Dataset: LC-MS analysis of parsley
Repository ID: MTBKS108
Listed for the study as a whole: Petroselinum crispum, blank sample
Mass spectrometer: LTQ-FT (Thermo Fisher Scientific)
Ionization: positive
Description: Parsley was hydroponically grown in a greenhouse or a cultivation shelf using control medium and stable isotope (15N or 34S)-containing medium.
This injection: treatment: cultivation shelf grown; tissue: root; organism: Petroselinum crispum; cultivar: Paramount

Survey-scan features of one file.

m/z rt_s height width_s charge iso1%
623.176 746 4.5e4 9 1 11
345.139 746 4.3e4 15 1 17
637.231 746 3.8e4 13 1 17
770.293 746 2.3e4 13 1 28
594.225 746 2.3e4 13 - -
705.185 746 2.2e4 11 - -
669.246 746 2.2e4 9 1 27
814.283 746 2.1e4 11 1 31
784.221 746 2.1e4 11 2 67
684.256 746 2.0e4 11 - -
505.177 748 7.5e4 12 1 15
578.229 748 5.9e4 9 1 20
487.166 748 5.4e4 14 1 19
360.150 748 5.1e4 14 1 10
885.249 748 4.1e4 14 1 28
608.240 748 3.8e4 16 1 22
688.126 748 3.1e4 12 1 20
864.320 748 2.6e4 14 1 32
527.159 748 2.3e4 16 1 21
1155.415 748 1.9e4 14 1 19
528.089 750 1.7e4 12 1 16
203.150 752 4.0e4 9 - -
1189.431 757 4.6e4 14 1 44
519.178 769 1.0e5 8 1 12
490.196 769 8.2e4 12 - -
724.199 769 5.9e4 56 - -
783.217 769 5.9e4 8 1 18
1065.313 769 3.6e4 10 1 35
738.152 769 2.5e4 8 - -
739.158 769 2.3e4 7 - -
476.161 769 2.3e4 10 - -
712.200 769 2.1e4 6 - -
289.091 769 2.0e4 8 - -
541.142 769 1.7e4 8 - -
446.187 771 9.0e4 16 1 15
960.354 771 2.3e4 10 1 39
471.183 771 1.9e4 14 - -
883.258 771 1.8e4 10 2 62
489.181 771 1.8e4 10 1 22
476.198 773 5.4e4 12 1 16
